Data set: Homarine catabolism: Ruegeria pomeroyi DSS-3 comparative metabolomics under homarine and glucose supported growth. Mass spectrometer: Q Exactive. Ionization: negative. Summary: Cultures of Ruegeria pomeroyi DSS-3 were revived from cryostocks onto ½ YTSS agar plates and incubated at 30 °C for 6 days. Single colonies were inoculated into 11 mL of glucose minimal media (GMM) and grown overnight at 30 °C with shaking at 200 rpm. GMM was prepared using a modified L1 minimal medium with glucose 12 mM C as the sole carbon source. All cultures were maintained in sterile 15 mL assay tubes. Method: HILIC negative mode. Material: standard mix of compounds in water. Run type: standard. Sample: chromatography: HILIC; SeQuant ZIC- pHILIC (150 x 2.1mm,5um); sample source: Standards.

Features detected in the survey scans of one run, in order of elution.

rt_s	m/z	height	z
1415	241.0840	7.6e4	-
1415	111.0381	5.3e4	-
1416	229.0839	8.0e4	-
1416	90.0184	6.5e4	-
1417	107.0602	6.5e4	-
1417	262.0946	5.9e4	-
1417	120.0273	5.8e4	-
1418	69.0162	1.6e5	-
1418	128.0454	1.2e5	-
1418	235.0834	1.0e5	-
1418	185.0824	1.0e5	-
1418	256.0839	8.9e4	-
1418	151.0696	7.7e4	-
1418	82.0160	7.2e4	-
1418	211.0620	5.6e4	-
1419	123.9636	6.7e4	-
1419	154.9587	6.4e4	-
1420	61.0359	1.4e5	-
1420	176.0821	1.2e5	-
1420	203.0933	1.1e5	-
1420	103.0289	9.5e4	-
1420	230.1043	8.0e4	-
1420	66.0166	6.7e4	-
1420	84.9894	6.7e4	-
1420	118.0078	6.2e4	-
1420	104.0341	5.2e4	-
1421	112.9844	4.4e5	-
1421	178.0726	1.1e5	-
1421	206.9519	9.5e4	-
1421	231.0884	9.1e4	-
1421	226.8218	8.5e4	-
1421	186.0511	7.1e4	-
1422	61.0170	3.5e5	-
1422	97.0112	7.7e4	-
1424	122.0236	1.6e5	-
1424	61.0021	1.2e5	-
1424	227.0573	8.1e4	-
1424	174.0413	7.4e4	-
1424	68.9969	6.9e4	-
1424	181.0610	6.6e4	-
1425	135.0189	3.9e5	-
1425	137.0457	3.0e5	-
1425	107.0369	1.1e5	-
1425	229.0727	9.7e4	-
1425	78.9578	7.6e4	-
1425	259.0949	6.9e4	-
1425	124.9981	6.2e4	-
1425	112.0028	3.2e5	-
1425	169.0511	8.8e4	-
1425	258.0997	6.8e4	-
1426	117.0197	1.7e5	-
1426	248.0788	8.9e4	-
1426	64.0054	7.0e4	-
1426	63.9994	6.8e4	-
1426	178.0250	6.5e4	-
1426	260.0789	5.8e4	-
1427	116.0341	2.4e5	-
1427	143.0353	1.3e5	-
1427	139.0615	9.8e4	-
1427	175.0253	7.6e4	-
1427	245.0788	6.8e4	-
1427	108.0321	6.2e4	-
1427	120.0317	6.1e4	-
1427	101.9820	5.1e4	-
1428	133.0590	1.8e5	-
1428	162.0776	1.2e5	-
1428	204.0774	7.6e4	-
1428	185.0564	5.1e4	-
1429	247.0836	8.9e4	-
1429	172.9695	8.9e4	-
1429	167.0648	8.5e4	-
1429	82.0479	6.4e4	-
1429	161.0541	5.9e4	-
1429	131.0087	4.3e4	-
1430	214.0809	1.1e5	-
1430	213.0737	1.1e5	-
1431	158.0462	1.1e5	-
1432	172.0508	1.8e5	-
1432	90.0183	1.1e5	-
1432	236.0787	9.1e4	-
1432	89.9796	8.9e4	-
1432	145.0397	8.4e4	-
1432	107.0113	8.1e4	-
1432	200.0936	6.5e4	-
1432	137.0710	6.4e4	-
1433	112.0222	1.1e5	-
1434	147.0554	1.3e5	-
1434	194.0678	5.9e4	-
1434	125.0457	4.8e4	-
1435	193.0724	4.1e5	-
1435	104.0242	3.0e5	-
1435	96.9589	1.9e5	-
1435	239.0784	8.4e4	-
1435	185.0823	5.9e4	-
1436	89.0133	3.5e5	-
1436	162.0300	3.3e5	-
1436	151.0615	2.9e5	-
1436	194.0565	2.7e5	-
1436	96.0555	2.3e5	-
1436	117.0198	1.6e5	-
1436	153.0490	1.2e5	-
1436	204.0886	1.2e5	-
1436	204.0522	8.7e4	-
1436	151.0333	7.7e4	-
1436	259.0950	7.4e4	-
1436	237.0627	6.9e4	-
1436	173.0562	6.3e4	-
1436	124.9981	6.3e4	-
1436	211.0830	5.3e4	-
1437	222.0629	8.0e4	-
1438	106.0160	1.7e5	-
1438	103.0289	9.2e4	-
1438	81.0082	7.8e4	-
1438	136.9983	6.5e4	-
1439	149.0540	2.1e5	-
1439	169.0610	1.8e5	-
1439	141.0659	1.7e5	-
1439	94.0398	1.7e5	-
1439	148.0143	1.5e5	-
1439	155.0089	1.4e5	-
1439	156.0558	1.0e5	-
1439	98.0428	9.4e4	-
1439	195.0883	7.4e4	-
1440	88.0028	4.1e5	-
1440	137.0458	4.0e5	-
1440	139.0138	3.3e5	-
1440	170.0563	3.2e5	-
1440	61.0168	2.9e5	-
1440	92.0323	2.0e5	-
1440	112.0504	1.8e5	-
1440	181.0611	1.3e5	-
1440	141.0004	9.8e4	-
1440	229.0838	8.1e4	-
1440	135.0301	4.2e5	-
1440	177.0774	3.5e5	-
1440	102.9875	1.6e5	-
1440	120.9711	1.2e5	-
1440	122.0712	1.1e5	-
1440	152.0343	9.6e4	-
1440	251.0786	8.4e4	-
1440	139.0615	8.4e4	-
1440	119.0478	8.0e4	-
1441	130.0499	9.3e4	-
1441	134.0460	8.2e4	-
1441	250.0943	5.8e4	-
1442	185.0461	1.4e5	-
1442	121.0278	1.1e5	-
1442	210.0517	1.0e5	-
1442	85.9983	8.5e4	-
1442	234.0628	7.5e4	-
1442	230.1043	6.9e4	-
1442	153.0771	6.5e4	-
1442	252.0735	5.6e4	-
1442	211.0620	5.1e4	-
1443	73.0283	2.1e5	-
1443	123.0300	2.0e5	-
1443	214.0815	1.5e5	-
1443	134.9597	6.5e4	-
1444	167.0566	2.2e5	-
1444	175.0253	9.1e4	-
1444	123.9660	7.8e4	-
1444	174.0777	7.0e4	-
1444	101.9820	6.7e4	-
1444	61.0035	6.4e4	-
1444	111.0382	6.0e4	-
1445	61.9981	9.7e4	-
1445	228.0695	7.8e4	-
1446	151.0503	4.5e5	-
1446	191.0568	4.1e5	-
1446	136.0142	2.6e5	-
1446	122.0236	2.1e5	-
1446	207.0518	1.8e5	-
1446	108.0272	1.7e5	-
1446	144.0193	1.1e5	-
1446	225.0626	1.1e5	-
1446	262.0946	9.5e4	-
1446	64.0054	7.8e4	-
1446	141.0489	6.9e4	-
1446	135.0429	5.7e4	-
1446	127.9979	5.4e4	-
1447	182.0564	4.5e5	-
1447	205.0725	3.4e5	-
1447	168.0770	2.0e5	-
1447	237.0626	1.2e5	-
1447	113.0232	7.5e4	-
1447	215.0678	5.9e4	-
1447	107.0603	5.9e4	-
1448	145.0397	9.4e4	-
1448	152.0820	8.5e4	-
1448	64.0181	8.5e4	-
1449	161.0824	1.0e5	-
1449	181.0360	8.9e4	-
1449	198.0780	8.7e4	-
1449	169.0510	8.5e4	-
1450	71.0238	1.0e5	-
1451	151.0696	7.1e4	-
1453	100.0392	4.2e5	-
1453	203.0569	2.7e5	-
1453	147.0303	2.7e5	-
1453	79.0289	2.6e5	-
